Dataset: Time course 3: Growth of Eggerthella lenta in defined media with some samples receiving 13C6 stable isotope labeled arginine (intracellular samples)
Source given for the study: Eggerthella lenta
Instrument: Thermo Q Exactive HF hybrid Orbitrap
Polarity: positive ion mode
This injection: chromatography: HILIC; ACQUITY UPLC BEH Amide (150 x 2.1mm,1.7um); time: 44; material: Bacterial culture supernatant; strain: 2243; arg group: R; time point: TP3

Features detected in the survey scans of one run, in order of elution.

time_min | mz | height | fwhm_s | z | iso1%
8.23 | 120.0717 | 3.3e5 | 6 | - | -
8.23 | 122.0813 | 2.9e5 | 12 | - | -
8.23 | 196.1804 | 2.0e5 | 16 | - | -
8.23 | 106.0864 | 1.2e5 | 25 | - | -
8.23 | 184.0721 | 9.7e4 | 3 | - | -
8.23 | 217.0980 | 5.1e4 | 4 | - | -
8.23 | 200.1643 | 4.3e4 | 21 | - | -
8.25 | 77.0389 | 7.1e5 | 3 | - | -
8.25 | 196.1616 | 2.6e5 | 15 | - | -
8.25 | 198.1770 | 2.4e5 | 19 | - | -
8.25 | 228.1968 | 1.4e5 | 51 | - | -
8.25 | 219.9912 | 1.3e5 | 11 | - | -
8.25 | 293.9442 | 5.1e4 | 9 | - | -
8.26 | 92.0370 | 2.2e5 | 14 | - | -
8.26 | 231.1111 | 1.5e5 | 5 | - | -
8.26 | 148.0428 | 8.9e4 | 3 | - | -
8.27 | 161.0923 | 6.2e5 | 3 | - | -
8.27 | 214.1122 | 1.8e5 | 10 | - | -
8.27 | 241.9723 | 1.0e5 | 8 | - | -
8.28 | 216.0810 | 1.1e5 | 9 | - | -
8.28 | 214.9779 | 7.1e4 | 6 | - | -
8.28 | 263.9549 | 5.6e4 | 3 | - | -
8.28 | 214.2042 | 5.4e4 | 6 | - | -
8.29 | 140.1436 | 7.8e4 | 4 | - | -
8.29 | 78.0423 | 5.2e4 | 7 | - | -
8.30 | 196.1593 | 2.1e5 | 28 | 1 | 15
8.30 | 88.0758 | 2.1e5 | 6 | - | -
8.30 | 214.1195 | 1.1e5 | 5 | - | -
8.30 | 214.0407 | 5.9e4 | 14 | - | -
8.31 | 76.0393 | 2.4e5 | 2 | - | -
8.31 | 214.9721 | 1.4e5 | 2 | - | -
8.31 | 161.1287 | 1.2e5 | 4 | - | -
8.31 | 197.1683 | 1.1e5 | 19 | - | -
8.31 | 195.1231 | 5.3e4 | 13 | - | -
8.32 | 245.1615 | 1.8e5 | 4 | - | -
8.32 | 235.1029 | 1.1e5 | 8 | - | -
8.32 | 120.0034 | 8.7e4 | 4 | - | -
8.32 | 119.0857 | 6.7e4 | 8 | - | -
8.32 | 218.1534 | 5.7e4 | 28 | - | -
8.32 | 250.1779 | 4.7e4 | 11 | - | -
8.32 | 228.2324 | 4.3e4 | 14 | - | -
8.33 | 60.0446 | 3.3e5 | 9 | - | -
8.33 | 157.0975 | 1.5e5 | 4 | - | -
8.33 | 197.9468 | 9.6e4 | 5 | - | -
8.33 | 215.0771 | 4.6e4 | 7 | - | -
8.34 | 214.0672 | 2.3e5 | 3 | - | -
8.34 | 128.1184 | 1.5e5 | 41 | - | -
8.34 | 142.0978 | 5.4e4 | 4 | - | -
8.35 | 247.1291 | 1.2e5 | 3 | - | -
8.35 | 223.9883 | 8.5e4 | 33 | - | -
8.36 | 142.9482 | 1.0e5 | 17 | - | -
8.37 | 90.0551 | 4.2e5 | 10 | - | -
8.37 | 75.0999 | 3.7e5 | 6 | - | -
8.37 | 214.1456 | 3.1e5 | 13 | - | -
8.37 | 214.0353 | 2.3e5 | 5 | - | -
8.37 | 214.1158 | 1.6e5 | 6 | - | -
8.37 | 196.1836 | 7.1e4 | 9 | - | -
8.37 | 196.2205 | 6.6e4 | 15 | - | -
8.37 | 164.9302 | 5.3e4 | 11 | - | -
8.37 | 247.1408 | 4.7e4 | 4 | - | -
8.37 | 277.9105 | 4.6e4 | 12 | - | -
8.38 | 77.0389 | 7.3e5 | 9 | - | -
8.38 | 186.9813 | 7.8e4 | 26 | - | -
8.38 | 98.0966 | 7.5e4 | 70 | - | -
8.39 | 92.0370 | 1.5e5 | 8 | - | -
8.39 | 159.9695 | 1.2e5 | 23 | - | -
8.39 | 196.1208 | 6.0e4 | 13 | - | -
8.39 | 138.9955 | 4.6e4 | 18 | - | -
8.39 | 213.9681 | 4.4e4 | 27 | - | -
8.40 | 327.0318 | 1.0e5 | 4 | - | -
8.41 | 319.1140 | 7.2e5 | 4 | 1 | 13
8.41 | 341.0961 | 3.6e5 | 3 | - | -
8.42 | 363.0783 | 6.4e4 | 4 | - | -
8.43 | 90.0551 | 4.0e5 | 3 | - | -
8.43 | 60.0446 | 3.3e5 | 5 | - | -
8.43 | 214.0573 | 1.0e5 | 3 | - | -
8.43 | 107.9669 | 6.9e4 | 14 | - | -
8.43 | 143.9592 | 6.0e4 | 24 | - | -
8.43 | 241.2283 | 5.1e4 | 10 | - | -
8.44 | 231.1030 | 8.2e4 | 14 | - | -
8.44 | 90.9767 | 7.5e4 | 9 | - | -
8.44 | 196.1526 | 6.5e4 | 5 | - | -
8.44 | 60.0558 | 6.3e4 | 22 | - | -
8.44 | 159.0267 | 6.1e4 | 31 | - | -
8.44 | 103.9557 | 5.9e4 | 17 | - | -
8.44 | 132.1045 | 5.1e4 | 11 | - | -
8.44 | 196.2183 | 5.1e4 | 4 | - | -
8.44 | 74.0999 | 4.3e4 | 9 | - | -
8.45 | 118.0688 | 4.6e4 | 7 | - | -
8.46 | 74.0984 | 1.7e5 | 11 | - | -
8.48 | 166.0535 | 6.2e5 | 5 | 1 | 7
8.48 | 198.1769 | 2.1e5 | 5 | - | -
8.48 | 196.1561 | 9.6e4 | 17 | - | -
8.48 | 135.0806 | 8.9e4 | 106 | - | -
8.48 | 210.0175 | 5.3e4 | 3 | - | -
8.48 | 118.0697 | 5.1e4 | 4 | - | -
8.48 | 199.9755 | 5.0e4 | 12 | - | -
8.48 | 228.2329 | 4.7e4 | 8 | - | -
8.48 | 157.0838 | 4.5e4 | 20 | - | -
8.51 | 77.0389 | 6.2e5 | 3 | - | -
